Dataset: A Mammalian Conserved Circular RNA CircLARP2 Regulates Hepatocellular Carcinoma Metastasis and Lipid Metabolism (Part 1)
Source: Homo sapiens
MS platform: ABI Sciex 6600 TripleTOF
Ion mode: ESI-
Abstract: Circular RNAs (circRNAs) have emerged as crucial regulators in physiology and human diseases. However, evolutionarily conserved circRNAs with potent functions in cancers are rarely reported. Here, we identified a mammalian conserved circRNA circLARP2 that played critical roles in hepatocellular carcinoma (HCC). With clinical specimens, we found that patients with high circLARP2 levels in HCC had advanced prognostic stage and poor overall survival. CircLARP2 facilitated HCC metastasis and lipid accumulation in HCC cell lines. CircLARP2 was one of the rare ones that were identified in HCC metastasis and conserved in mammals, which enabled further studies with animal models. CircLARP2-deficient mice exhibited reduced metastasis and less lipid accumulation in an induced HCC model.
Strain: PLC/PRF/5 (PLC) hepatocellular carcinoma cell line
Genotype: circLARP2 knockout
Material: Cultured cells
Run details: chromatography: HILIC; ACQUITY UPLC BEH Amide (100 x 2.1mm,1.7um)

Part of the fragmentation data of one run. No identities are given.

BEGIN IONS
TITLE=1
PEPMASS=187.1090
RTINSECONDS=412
116.0666 100
END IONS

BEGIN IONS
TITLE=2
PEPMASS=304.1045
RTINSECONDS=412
71.0129 67
78.9580 33
88.0401 33
115.0003 67
115.0440 33
116.0515 33
117.0071 33
117.0466 33
127.0477 33
132.0275 33
135.0264 33
170.0740 33
182.0324 33
182.0419 100
END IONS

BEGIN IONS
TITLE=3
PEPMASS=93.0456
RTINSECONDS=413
93.0469 100
END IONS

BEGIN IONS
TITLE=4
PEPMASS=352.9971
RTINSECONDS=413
58.0272 16
74.0209 16
78.9643 8
85.0403 4
96.9637 4
99.0531 16
99.9993 4
100.0063 4
102.0528 4
131.0493 12
132.0291 4
143.0480 100
149.9440 4
151.9673 4
152.9980 4
154.0583 4
155.0802 8
160.0042 8
171.0080 16
175.0167 12
177.0357 83
188.9270 4
193.9428 4
198.0087 4
263.0021 34
266.9981 4
294.9858 4
334.9812 4
END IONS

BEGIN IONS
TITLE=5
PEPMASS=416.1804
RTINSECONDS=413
82.0289 19
131.0766 19
145.0956 19
154.0548 39
154.0722 39
168.0023 19
173.1054 19
184.0723 58
188.9270 19
200.0147 19
214.0439 100
225.0970 19
239.0629 19
255.1049 19
256.0483 19
301.1426 19
372.2133 19
398.1740 58
399.1672 19
416.1746 39
END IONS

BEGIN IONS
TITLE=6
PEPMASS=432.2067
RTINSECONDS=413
96.9706 40
110.0712 20
115.0516 20
116.0333 20
127.0493 20
154.0600 60
173.0500 20
211.0061 40
214.0459 20
215.1451 20
222.1238 20
239.0607 40
270.1206 20
312.1012 20
314.1824 20
328.1650 20
358.1676 100
372.1076 20
388.1718 20
432.2067 20
END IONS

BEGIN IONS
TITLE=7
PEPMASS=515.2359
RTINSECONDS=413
59.0129 6
89.0224 6
100.0415 6
101.0248 6
114.0560 9
119.0358 6
160.0665 6
176.0406 3
195.0461 3
211.1102 3
225.1075 6
294.1441 9
515.2296 100
END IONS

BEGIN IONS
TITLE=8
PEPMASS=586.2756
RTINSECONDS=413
100.0372 3
119.0327 10
160.0576 3
202.0488 3
211.1040 3
211.1143 3
294.1417 3
324.0670 3
324.0948 6
324.1151 3
344.0375 3
365.1714 10
381.1033 3
387.0735 3
458.1061 3
515.2136 6
515.2359 6
515.2551 10
542.2908 3
586.2686 100
END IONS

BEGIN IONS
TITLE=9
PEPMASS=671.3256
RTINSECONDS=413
59.0096 2
89.0251 6
100.0372 2
119.0312 4
142.0532 2
220.0867 4
252.1689 8
321.1243 2
365.1822 2
406.2334 10
450.2366 26
540.0419 2
586.2549 6
586.2754 6
587.1739 2
587.2625 4
627.3734 2
669.1982 2
671.3263 100
END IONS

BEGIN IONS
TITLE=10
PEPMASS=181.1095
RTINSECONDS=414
59.0172 100
END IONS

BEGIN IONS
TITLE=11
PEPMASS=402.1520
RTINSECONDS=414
78.9543 6
88.0375 6
110.0727 11
115.0531 6
134.0485 11
154.0618 54
162.0744 23
163.0975 6
171.0043 6
193.0593 6
206.0632 43
225.1012 100
226.0847 6
249.0502 6
358.2049 6
END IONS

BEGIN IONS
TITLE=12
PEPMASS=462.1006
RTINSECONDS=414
78.9618 20
134.0485 100
135.0427 20
154.0635 40
162.0762 20
182.0400 20
206.0612 20
225.0485 60
225.0949 60
239.0607 20
300.0488 80
310.0294 20
328.0480 20
347.0491 20
388.1829 20
418.1951 40
462.0997 40
END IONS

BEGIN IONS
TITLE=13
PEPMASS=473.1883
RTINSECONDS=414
93.0455 3
145.0685 3
154.0565 7
154.0635 10
163.0957 3
195.0480 3
213.1342 3
225.0991 100
300.1121 3
373.0623 7
405.1494 3
429.2234 3
430.1701 3
443.2543 3
END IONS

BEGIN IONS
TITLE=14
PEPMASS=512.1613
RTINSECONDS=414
87.0056 33
142.0549 67
154.0530 33
182.0419 33
225.1012 100
290.0903 67
375.0244 33
430.0797 33
END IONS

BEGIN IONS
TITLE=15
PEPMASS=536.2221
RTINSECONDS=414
61.9854 17
99.0531 3
131.0461 10
175.0762 7
211.0346 31
219.0934 7
228.0644 17
245.1033 10
255.0645 7
272.0709 10
272.0872 10
315.1395 7
316.1206 10
328.1218 54
329.1483 7
372.1537 48
391.1424 7
399.1559 7
402.1570 7
416.1689 25
435.1797 14
448.1609 17
448.1817 14
492.1970 91
493.1919 10
519.1889 7
519.2081 7
536.2184 100
END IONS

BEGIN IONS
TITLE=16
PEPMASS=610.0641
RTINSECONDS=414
110.0299 18
111.0197 36
210.9918 18
211.0101 18
286.0171 18
305.0101 36
305.0223 18
328.1243 18
362.1596 18
401.0278 18
492.2063 36
498.0092 18
498.0280 36
499.0006 18
536.2120 18
610.0693 100
END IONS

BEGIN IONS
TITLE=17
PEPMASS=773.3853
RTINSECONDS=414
290.0759 2
375.0380 5
386.2308 2
483.2723 2
673.0312 2
673.0932 2
673.2208 5
673.2901 2
673.3448 7
713.3630 2
714.0311 2
743.3577 5
773.3760 100
END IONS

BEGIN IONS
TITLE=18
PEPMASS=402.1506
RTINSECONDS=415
59.0139 11
78.9555 11
88.0388 21
96.9665 11
104.0326 11
110.0741 32
110.0800 21
119.0373 11
140.0091 11
154.0652 71
162.0780 11
163.0975 43
182.0172 11
182.0362 11
199.0085 21
200.0167 21
201.0076 11
206.0693 54
207.0689 11
214.0480 100
225.1012 57
256.0483 11
342.1402 11
END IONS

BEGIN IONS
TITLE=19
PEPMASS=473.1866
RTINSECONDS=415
88.0375 5
98.0209 5
110.0727 9
154.0530 9
154.0652 18
163.0939 5
199.0085 5
206.0632 9
206.0794 9
214.0459 5
225.0970 100
300.1072 9
375.0380 5
386.1562 5
404.1404 5
405.1579 9
429.2467 9
430.1526 9
443.2662 23
END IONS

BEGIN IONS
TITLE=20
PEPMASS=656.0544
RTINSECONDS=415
134.0453 8
207.0426 8
210.9979 4
305.0101 8
305.0224 19
326.9952 15
327.0232 4
328.0454 8
328.1167 4
346.0473 4
346.0656 4
372.1591 4
398.0310 4
492.2157 8
520.9962 8
521.0123 4
536.2185 4
595.1409 15
595.1615 8
596.0943 4
656.0541 100
END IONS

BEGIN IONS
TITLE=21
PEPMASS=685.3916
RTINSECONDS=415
326.9850 1
346.0551 3
383.2184 1
385.2125 1
536.2152 1
595.1307 1
596.3379 1
641.2991 1
653.3037 1
655.3596 6
656.0469 4
656.3925 1
657.0298 1
667.3856 1
683.2071 1
683.2438 3
685.3831 100
END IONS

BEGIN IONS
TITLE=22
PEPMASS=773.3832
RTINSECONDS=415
375.0081 1
375.0325 2
375.0570 4
376.0210 1
376.0455 1
434.9277 2
483.2476 2
483.2661 2
653.3037 1
655.3596 1
655.3884 1
655.4064 1
656.0433 1
685.3941 6
685.4272 1
686.0933 1
686.3878 1
713.3329 1
713.3555 1
743.3922 4
755.3432 1
756.3939 1
770.9786 1
773.3799 100
END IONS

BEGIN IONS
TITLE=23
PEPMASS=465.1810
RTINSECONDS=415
59.0139 33
89.0238 67
101.0178 33
119.0327 67
145.0566 33
156.0757 67
214.0829 67
225.0928 33
230.9851 33
239.0650 100
244.0881 33
313.1496 33
447.1204 33
END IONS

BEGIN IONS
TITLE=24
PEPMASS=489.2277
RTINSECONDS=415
100.0415 33
119.0297 33
146.0415 33
185.0592 33
225.0928 33
233.0870 33
268.1198 33
299.0906 67
343.1312 33
383.0314 33
404.1545 67
415.1748 67
415.1949 100
427.1997 67
445.1912 100
END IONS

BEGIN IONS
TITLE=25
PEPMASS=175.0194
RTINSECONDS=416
58.0272 33
59.0129 100
88.0428 33
END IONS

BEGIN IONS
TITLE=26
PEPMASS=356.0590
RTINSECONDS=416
74.0294 33
78.9618 100
99.0560 33
134.0421 33
143.0431 33
143.0549 33
144.0465 67
155.9056 33
171.0044 33
177.0321 33
178.0225 33
178.0375 33
179.0269 33
180.0380 33
END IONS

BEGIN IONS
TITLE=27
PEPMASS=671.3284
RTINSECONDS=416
100.0387 3
101.0235 1
111.0168 1
119.0298 3
160.0524 1
252.1713 4
286.0316 1
305.0226 1
321.1246 1
322.0317 1
328.0355 1
330.0797 1
376.0404 1
406.2536 7
407.2454 3
448.8189 1
450.2340 13
451.2364 1
499.0073 3
567.0466 1
610.0629 5
610.2920 3
611.0594 1
627.3493 1
635.9838 1
669.1988 1
671.3269 100
END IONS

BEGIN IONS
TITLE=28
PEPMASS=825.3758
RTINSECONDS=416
100.0387 14
220.0806 14
252.1735 14
321.1246 14
406.2536 27
450.2370 54
560.2446 14
604.2877 27
605.2690 14
669.2097 14
671.3123 100
672.3321 14
672.3539 14
781.3295 54
END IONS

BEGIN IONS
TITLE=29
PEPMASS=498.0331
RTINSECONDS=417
74.0234 75
96.9624 75
100.0387 25
113.0364 25
127.0573 50
154.0113 50
154.0567 50
171.0375 100
179.0345 25
196.0759 75
225.0950 25
236.0808 25
271.1009 25
321.1070 25
321.1347 50
322.0292 25
438.1016 25
498.0316 25
END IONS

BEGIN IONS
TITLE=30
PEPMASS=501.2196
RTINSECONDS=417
59.0161 6
89.0212 6
89.0305 6
96.9693 6
100.0373 11
101.0221 6
114.0531 11
119.0390 11
154.0689 11
160.0613 6
225.0993 11
239.0587 6
280.1307 11
323.9864 6
457.2528 6
458.1847 6
501.2227 100
END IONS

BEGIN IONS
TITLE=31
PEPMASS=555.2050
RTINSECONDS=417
100.0415 3
101.0207 3
154.0601 9
181.1086 6
214.0893 3
220.0827 3
225.0972 100
226.1018 3
276.9742 6
307.1121 9
334.1256 3
501.1880 3
501.2289 9
502.2172 3
511.2890 3
537.1630 3
END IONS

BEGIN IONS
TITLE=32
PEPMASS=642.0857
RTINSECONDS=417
111.0153 20
154.0532 20
225.0972 100
226.1039 20
337.0368 40
417.0038 20
530.0869 40
530.1160 20
531.0320 20
548.0952 20
625.3307 40
END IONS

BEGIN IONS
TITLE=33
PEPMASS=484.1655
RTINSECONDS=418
59.0140 6
86.0228 12
89.0212 6
100.0485 18
101.0207 6
119.0343 24
134.0453 6
146.0416 6
154.0618 100
155.0506 6
160.0576 6
220.0847 6
225.0950 6
258.0444 6
263.0615 6
307.1120 79
329.0720 6
329.0873 30
369.1970 12
END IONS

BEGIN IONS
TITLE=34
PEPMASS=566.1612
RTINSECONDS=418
61.9888 100
89.0225 11
119.0312 11
154.0566 21
225.0739 11
225.0992 11
301.1111 11
307.1022 11
307.1194 42
329.0822 11
375.0327 11
390.0179 11
413.9248 11
446.1139 11
446.1614 11
522.2127 11
END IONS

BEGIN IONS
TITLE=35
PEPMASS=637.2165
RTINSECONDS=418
86.0202 8
100.0373 15
119.0328 15
133.0045 8
160.0523 8
199.0145 8
220.0784 8
307.1120 100
308.1027 8
329.1026 15
375.0354 8
453.9744 8
END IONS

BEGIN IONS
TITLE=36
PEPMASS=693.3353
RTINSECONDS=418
119.0328 2
307.1120 11
375.0300 2
573.2837 4
573.3173 4
648.2712 8
648.3070 2
676.2944 2
691.1562 2
693.3412 100
END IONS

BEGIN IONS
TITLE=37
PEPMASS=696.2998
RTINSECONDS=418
114.0140 5
154.0636 5
254.1073 11
457.2016 5
475.2102 100
476.2001 5
613.9977 5
648.2712 5
664.0939 5
664.1193 11
664.1410 16
693.2931 5
693.3226 92
693.3818 5
END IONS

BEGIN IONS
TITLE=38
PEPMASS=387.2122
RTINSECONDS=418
59.0107 100
96.9721 50
115.0486 100
131.0799 50
168.0260 50
173.1055 50
211.0715 50
253.0847 100
329.0950 50
352.1593 50
END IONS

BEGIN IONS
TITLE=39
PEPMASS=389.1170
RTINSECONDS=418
59.0161 67
78.9593 33
100.0415 67
101.0235 33
119.0266 33
128.0332 33
154.0618 33
173.1092 33
176.0407 33
225.0992 33
307.1120 100
329.0924 33
END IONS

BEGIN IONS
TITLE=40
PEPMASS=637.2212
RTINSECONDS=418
86.0228 9
119.0374 9
160.0594 9
307.1145 100
329.0898 6
375.0463 9
637.2244 12
END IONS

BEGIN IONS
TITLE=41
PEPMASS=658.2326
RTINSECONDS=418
89.0212 10
113.0259 40
119.0282 10
143.0347 10
154.0583 87
155.0418 10
161.0440 100
179.0494 20
276.9577 10
307.1046 30
307.1292 20
328.0481 20
341.1015 20
375.0463 20
515.9509 20
543.2994 10
END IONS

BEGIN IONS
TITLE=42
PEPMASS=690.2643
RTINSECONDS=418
99.0056 13
119.0343 25
141.0135 13
154.0636 51
220.0743 13
225.0928 13
276.9741 13
307.1169 100
630.0267 25
630.2842 13
646.2479 13
660.3118 13
END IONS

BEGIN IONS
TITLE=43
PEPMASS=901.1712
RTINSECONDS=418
154.0531 50
375.0490 50
572.0799 100
572.1101 50
572.1370 100
690.2958 50
781.0936 100
840.9515 50
842.0153 50
842.0684 50
END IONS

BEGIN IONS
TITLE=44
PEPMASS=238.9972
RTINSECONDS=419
41.9953 4
43.0011 8
59.0150 4
61.9898 66
62.9628 8
72.0027 4
74.0245 4
74.9936 4
78.9593 56
81.0455 4
87.0043 4
93.0482 37
96.9665 8
100.0358 4
108.0564 4
109.0387 4
110.0609 8
110.0727 40
120.9737 4
136.0472 4
137.0290 8
148.9614 13
151.0558 4
154.0618 100
168.0715 4
179.0531 4
207.0467 4
220.8732 4
END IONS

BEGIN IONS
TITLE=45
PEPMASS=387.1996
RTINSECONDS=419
59.0161 21
96.9637 10
98.0251 10
136.0570 31
137.0356 10
145.1057 21
154.0635 100
207.0406 10
253.0935 21
272.1683 10
300.0658 10
387.1979 10
END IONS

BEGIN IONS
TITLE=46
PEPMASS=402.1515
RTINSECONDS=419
61.9898 10
73.0365 10
89.0264 10
100.0372 10
110.0697 29
119.0343 10
145.0956 10
154.0583 29
163.0939 10
163.1047 19
181.1046 10
206.0673 10
225.0970 100
249.0414 10
307.1020 10
307.1242 10
358.2155 19
END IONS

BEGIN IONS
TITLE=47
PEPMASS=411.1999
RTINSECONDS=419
78.9580 33
120.0544 33
126.0613 33
132.0517 67
142.0515 33
145.0922 33
154.0600 67
158.1293 33
158.9201 33
176.0481 100
193.0711 67
223.0021 33
225.0970 100
235.0799 67
247.0806 33
247.1005 33
325.1049 33
329.0948 33
375.0625 33
381.1719 33
381.1993 67
393.1682 33
END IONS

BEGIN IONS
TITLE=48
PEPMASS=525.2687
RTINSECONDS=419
100.0372 10
119.0312 10
142.0465 10
154.0618 20
195.0539 20
211.1081 10
225.1033 10
307.1069 29
329.0846 10
362.0099 10
405.0957 20
451.2778 20
495.2474 20
525.2610 100
END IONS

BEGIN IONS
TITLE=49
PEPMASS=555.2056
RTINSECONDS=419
154.0565 9
225.0991 100
307.1193 12
329.0999 6
END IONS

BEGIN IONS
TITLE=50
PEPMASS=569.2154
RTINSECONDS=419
152.0869 6
154.0618 12
171.0025 6
225.0949 100
239.0020 12
239.1150 12
273.0940 6
276.9716 6
307.1168 6
393.0595 6
435.1739 6
495.2411 6
END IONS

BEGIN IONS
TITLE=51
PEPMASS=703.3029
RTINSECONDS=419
119.0373 50
225.0906 100
321.1243 50
337.0366 50
584.0252 50
END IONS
